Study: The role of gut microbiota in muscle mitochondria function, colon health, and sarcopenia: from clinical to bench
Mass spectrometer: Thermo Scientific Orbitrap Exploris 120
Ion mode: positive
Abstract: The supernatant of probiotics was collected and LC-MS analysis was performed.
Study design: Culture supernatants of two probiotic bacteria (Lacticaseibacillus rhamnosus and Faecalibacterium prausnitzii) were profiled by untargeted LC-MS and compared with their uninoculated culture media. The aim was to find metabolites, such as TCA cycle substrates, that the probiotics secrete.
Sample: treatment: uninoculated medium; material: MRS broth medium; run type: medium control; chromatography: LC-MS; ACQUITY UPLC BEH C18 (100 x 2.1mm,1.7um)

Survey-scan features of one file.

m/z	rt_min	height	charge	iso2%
476.2	4.26	8.0e6	1	-
526.3	4.28	9.7e6	1	4
372.2	4.30	2.3e7	1	-
751.4	4.32	1.3e7	1	10
432.2	4.35	1.6e7	1	4
597.3	4.35	8.8e6	1	6
781.9	4.35	8.2e6	1	-
215.0	4.36	1.1e7	-	-
299.2	4.36	9.6e6	-	-
407.0	4.36	8.6e6	-	-
577.8	4.39	1.6e7	1	-
578.3	4.40	1.0e7	1	-
337.2	4.42	2.0e7	1	-
341.7	4.42	1.4e7	1	-
639.3	4.46	9.6e6	1	-
631.3	4.46	9.4e6	1	-
523.2	4.48	8.5e6	1	12
553.3	4.50	4.1e7	1	-
553.8	4.50	2.5e7	-	-
390.2	4.51	1.0e7	-	-
391.2	4.53	9.5e6	-	-
409.0	4.57	2.8e7	1	3
532.8	4.58	1.5e7	1	-
634.3	4.59	1.2e7	1	-
418.7	4.62	1.3e7	1	-
589.8	4.68	8.9e6	1	-
309.2	4.74	3.8e7	1	2
666.8	4.77	2.1e7	1	-
667.3	4.77	1.5e7	1	-
175.1	4.77	1.4e7	-	-
319.1	4.80	2.0e7	1	-
175.1	4.81	4.5e8	1	-
147.1	4.87	1.1e8	1	-
130.1	4.89	2.3e7	1	-
189.2	4.92	2.1e7	1	-
175.1	4.93	1.9e8	-	-
373.2	5.03	8.8e6	1	3
357.2	5.08	8.0e6	1	2
398.2	5.11	8.2e6	1	-
175.1	5.44	1.1e7	-	-
